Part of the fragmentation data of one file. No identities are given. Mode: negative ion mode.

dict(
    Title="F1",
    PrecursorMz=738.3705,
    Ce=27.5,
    mass=np.array([59.012, 61.987, 71.013, 78.958, 79.956, 96.959, 98.955, 101.023, 113.023, 125.096, 209.117, 211.133, 244.171, 270.186, 285.040, 458.291, 694.339, 738.370]),
    intensity=np.array([9, 20, 6, 4, 4, 100, 5, 4, 4, 6, 5, 4, 4, 4, 3, 3, 8, 16])
)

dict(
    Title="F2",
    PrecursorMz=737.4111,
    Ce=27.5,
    mass=np.array([59.012, 69.033, 71.012, 89.023, 101.023, 169.122, 179.107, 197.117, 198.121, 223.097, 241.106, 253.092, 277.217, 278.221, 477.196, 737.411]),
    intensity=np.array([10, 4, 7, 4, 4, 5, 7, 98, 5, 4, 4, 4, 45, 3, 3, 100])
)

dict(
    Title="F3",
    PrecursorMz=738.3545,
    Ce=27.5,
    mass=np.array([61.987]),
    intensity=np.array([100])
)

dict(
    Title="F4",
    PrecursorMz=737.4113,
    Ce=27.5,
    mass=np.array([59.012, 61.987, 69.033, 71.012, 89.023, 101.023, 113.023, 125.096, 151.112, 161.096, 179.107, 197.118, 198.121, 253.092, 277.217, 278.220, 737.411]),
    intensity=np.array([8, 6, 5, 7, 4, 4, 2, 2, 3, 4, 10, 54, 2, 3, 69, 6, 100])
)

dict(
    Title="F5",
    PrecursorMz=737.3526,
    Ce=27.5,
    mass=np.array([59.012, 61.987, 71.012, 78.958, 79.956, 80.964, 96.959, 101.023, 197.118, 209.118, 211.133, 223.134, 227.128, 253.093, 289.181, 291.197, 309.207, 737.357]),
    intensity=np.array([25, 100, 13, 6, 6, 10, 28, 9, 15, 45, 18, 11, 6, 5, 6, 11, 9, 49])
)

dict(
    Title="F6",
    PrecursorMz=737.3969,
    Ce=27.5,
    mass=np.array([59.012, 61.987, 71.012, 85.028, 89.023, 96.959, 101.023, 113.024, 137.023, 149.023, 164.047, 169.122, 190.026, 205.050, 209.118, 223.060, 227.128, 253.093]),
    intensity=np.array([30, 48, 19, 7, 8, 8, 10, 9, 8, 10, 9, 8, 7, 7, 100, 9, 14, 7])
)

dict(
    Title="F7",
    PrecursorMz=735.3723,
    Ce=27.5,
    mass=np.array([59.012, 61.987, 71.012, 89.024, 101.023, 109.065, 171.102, 207.102, 209.118, 211.133, 212.136, 225.113, 253.092, 289.180, 291.197, 307.192, 481.294, 735.381]),
    intensity=np.array([10, 100, 9, 5, 4, 4, 9, 6, 21, 21, 6, 5, 5, 7, 7, 7, 4, 8])
)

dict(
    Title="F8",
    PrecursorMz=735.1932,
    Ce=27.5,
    mass=np.array([93.033, 133.028, 134.036, 151.003, 162.031, 173.045, 175.039, 191.055, 275.093, 285.040, 286.044, 449.145]),
    intensity=np.array([7, 11, 7, 4, 5, 4, 3, 9, 16, 100, 6, 14])
)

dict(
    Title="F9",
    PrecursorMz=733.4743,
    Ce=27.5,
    mass=np.array([59.012, 61.987, 135.044, 151.003, 165.128, 183.138, 184.142, 209.118, 227.128, 228.131, 287.056]),
    intensity=np.array([3, 4, 5, 7, 21, 87, 4, 7, 100, 5, 8])
)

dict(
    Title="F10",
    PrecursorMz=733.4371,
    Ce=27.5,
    mass=np.array([59.012, 61.987, 71.012, 72.992, 75.007, 85.028, 87.007, 95.013, 99.008, 113.023, 201.112, 209.117, 255.232, 256.236, 689.411, 715.427, 716.431, 733.437]),
    intensity=np.array([46, 9, 18, 6, 23, 24, 8, 5, 14, 21, 18, 23, 100, 7, 13, 63, 9, 92])
)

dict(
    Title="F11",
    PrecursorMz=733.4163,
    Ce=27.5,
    mass=np.array([59.012, 71.013, 101.023, 111.080, 167.107, 195.138, 205.123, 223.133, 224.137, 235.082, 253.092, 291.196, 292.200, 459.222, 527.286]),
    intensity=np.array([9, 4, 5, 9, 5, 15, 7, 90, 4, 4, 9, 100, 6, 9, 7])
)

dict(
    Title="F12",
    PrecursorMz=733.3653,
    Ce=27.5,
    mass=np.array([59.013, 71.012, 109.065, 183.138, 207.102, 209.118, 211.133, 212.137, 225.113, 227.129, 253.093, 447.224, 637.320]),
    intensity=np.array([14, 19, 4, 7, 12, 8, 100, 5, 6, 5, 5, 7, 3])
)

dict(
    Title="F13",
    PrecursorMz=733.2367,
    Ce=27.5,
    mass=np.array([59.013, 78.918, 455.172, 457.190, 473.183, 485.185, 496.137, 511.162, 512.131, 513.137, 526.150, 527.157, 528.160, 583.182, 599.217, 614.202, 615.207, 646.193]),
    intensity=np.array([11, 7, 11, 16, 16, 7, 9, 14, 22, 6, 17, 18, 6, 8, 8, 100, 40, 17])
)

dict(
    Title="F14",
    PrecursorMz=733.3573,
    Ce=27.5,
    mass=np.array([59.013, 61.987, 71.013, 72.992, 78.958, 109.065, 163.112, 171.102, 207.102, 209.118, 211.133, 225.113, 227.128, 253.090, 289.181, 291.198, 554.458, 733.360]),
    intensity=np.array([64, 38, 89, 18, 22, 25, 17, 76, 42, 28, 100, 38, 19, 15, 19, 15, 14, 31])
)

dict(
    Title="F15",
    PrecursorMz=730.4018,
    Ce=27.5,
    mass=np.array([61.987, 171.102, 277.217, 278.221]),
    intensity=np.array([100, 5, 4, 5])
)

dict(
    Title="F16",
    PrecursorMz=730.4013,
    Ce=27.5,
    mass=np.array([61.987, 171.102, 172.105, 278.220]),
    intensity=np.array([100, 9, 6, 3])
)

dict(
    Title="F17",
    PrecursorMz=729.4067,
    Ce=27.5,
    mass=np.array([59.012, 61.987, 71.012, 85.028, 89.023, 96.959, 101.023, 113.023, 149.024, 164.047, 190.026, 205.050, 209.117, 223.061, 285.040, 315.179, 523.291, 729.408]),
    intensity=np.array([100, 8, 23, 12, 8, 11, 13, 12, 14, 13, 13, 14, 7, 15, 8, 7, 8, 19])
)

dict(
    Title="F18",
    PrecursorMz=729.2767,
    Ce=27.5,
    mass=np.array([59.012, 71.013, 119.013, 121.028, 147.044, 149.023, 164.047, 165.054, 175.003, 179.071, 190.026, 193.050, 205.050, 208.037, 223.061, 224.064, 505.208, 729.276]),
    intensity=np.array([6, 8, 5, 15, 6, 69, 54, 4, 23, 5, 47, 4, 41, 5, 100, 5, 8, 26])
)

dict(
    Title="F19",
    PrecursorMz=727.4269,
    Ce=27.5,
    mass=np.array([59.012, 71.012, 101.023, 151.112, 169.123, 171.102, 172.105, 213.113, 231.123, 253.092, 277.217, 278.222, 467.213, 709.416, 727.427]),
    intensity=np.array([43, 6, 4, 5, 39, 100, 4, 4, 4, 5, 34, 4, 5, 4, 96])
)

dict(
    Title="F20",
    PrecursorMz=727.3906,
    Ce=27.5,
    mass=np.array([59.012, 71.012, 85.028, 101.023, 113.023, 119.013, 121.028, 134.036, 147.044, 149.023, 164.047, 175.003, 179.070, 190.026, 205.050, 209.117, 223.061, 727.391]),
    intensity=np.array([11, 12, 6, 5, 6, 5, 11, 5, 5, 62, 67, 37, 6, 91, 69, 6, 89, 100])
)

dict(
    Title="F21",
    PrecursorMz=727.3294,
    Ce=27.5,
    mass=np.array([59.012, 71.012, 87.007, 89.023, 96.959, 101.023, 113.023, 199.097, 201.113, 209.118, 211.133, 227.127, 268.038, 269.045, 293.212, 397.137, 415.145, 727.330]),
    intensity=np.array([67, 39, 31, 17, 26, 22, 22, 23, 31, 37, 71, 18, 18, 100, 78, 34, 28, 60])
)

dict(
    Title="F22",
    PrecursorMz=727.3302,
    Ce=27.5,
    mass=np.array([59.012, 61.987, 71.013, 89.023, 96.959, 101.023, 113.023, 137.023, 171.102, 199.096, 209.117, 211.133, 225.112, 253.092, 293.211, 397.135, 415.146, 727.331]),
    intensity=np.array([81, 16, 46, 31, 23, 31, 27, 15, 26, 32, 23, 54, 14, 20, 80, 100, 48, 76])
)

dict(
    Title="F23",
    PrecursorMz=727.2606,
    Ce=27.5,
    mass=np.array([59.012, 71.012, 85.028, 113.023, 134.036, 149.024, 164.047, 175.003, 190.026, 193.050, 205.050, 223.061, 269.081, 311.093, 314.116, 329.139, 367.103, 727.256]),
    intensity=np.array([24, 18, 11, 13, 20, 21, 18, 35, 89, 17, 100, 23, 12, 15, 20, 24, 88, 47])
)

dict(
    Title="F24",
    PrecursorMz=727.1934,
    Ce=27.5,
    mass=np.array([57.033, 59.012, 71.012, 83.012, 85.028, 87.007, 101.023, 111.008, 129.018, 147.029, 205.035, 223.045, 224.049, 385.074]),
    intensity=np.array([5, 4, 5, 5, 37, 6, 4, 20, 11, 3, 22, 100, 3, 6])
)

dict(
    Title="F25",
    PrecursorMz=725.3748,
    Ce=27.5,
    mass=np.array([59.012, 71.012, 89.023, 101.023, 169.122, 195.138, 197.117, 198.121, 205.123, 211.133, 223.133, 224.137, 235.082, 253.093, 291.197, 309.207, 433.208, 459.223]),
    intensity=np.array([14, 5, 4, 4, 7, 8, 100, 5, 8, 4, 77, 5, 5, 13, 12, 27, 4, 9])
)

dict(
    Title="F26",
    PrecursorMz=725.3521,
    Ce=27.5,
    mass=np.array([59.013, 61.987, 69.997, 71.013, 87.007, 89.023, 96.959, 101.023, 113.023, 197.118, 199.096, 209.117, 211.133, 227.129, 253.092, 445.207, 447.221, 725.354]),
    intensity=np.array([45, 12, 35, 16, 17, 9, 33, 9, 8, 11, 9, 87, 100, 22, 14, 10, 13, 40])
)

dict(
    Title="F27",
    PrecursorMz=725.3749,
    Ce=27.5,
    mass=np.array([59.012, 167.107, 179.144, 195.138, 197.117, 205.122, 211.133, 223.133, 224.137, 235.082, 253.092, 291.197, 309.207, 459.223]),
    intensity=np.array([17, 3, 4, 10, 38, 9, 5, 100, 5, 4, 9, 5, 12, 14])
)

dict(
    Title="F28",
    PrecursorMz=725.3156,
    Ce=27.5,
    mass=np.array([59.012, 61.987, 71.012, 84.950, 85.028, 89.023, 96.959, 101.023, 113.023, 209.118, 211.134, 227.128, 291.197, 397.134, 415.145, 689.338, 690.339, 725.314]),
    intensity=np.array([47, 12, 35, 21, 16, 16, 35, 24, 16, 43, 32, 18, 100, 67, 39, 44, 15, 29])
)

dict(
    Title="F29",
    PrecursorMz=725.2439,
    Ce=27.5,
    mass=np.array([59.012, 71.012, 85.028, 101.023, 113.023, 149.023, 164.047, 190.026, 193.050, 205.050, 223.060, 247.061, 265.071, 295.082, 309.077, 324.099, 325.092, 339.123]),
    intensity=np.array([78, 58, 30, 30, 34, 45, 48, 52, 30, 57, 68, 100, 79, 40, 79, 33, 46, 81])
)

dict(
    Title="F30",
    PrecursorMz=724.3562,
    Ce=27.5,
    mass=np.array([59.012, 61.987, 71.012, 80.964, 85.028, 89.023, 101.023, 108.044, 113.023, 125.096, 209.118, 256.170, 300.160, 426.265, 444.274, 512.191, 694.343, 724.353]),
    intensity=np.array([26, 12, 23, 14, 9, 8, 14, 6, 8, 26, 7, 23, 9, 16, 18, 9, 8, 100])
)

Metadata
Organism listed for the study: Wisteria sinensis
Instrument: Q Exactive
Dataset: Reference metabolome of Wisteria sinensis, several tissues, redundant spectra removed
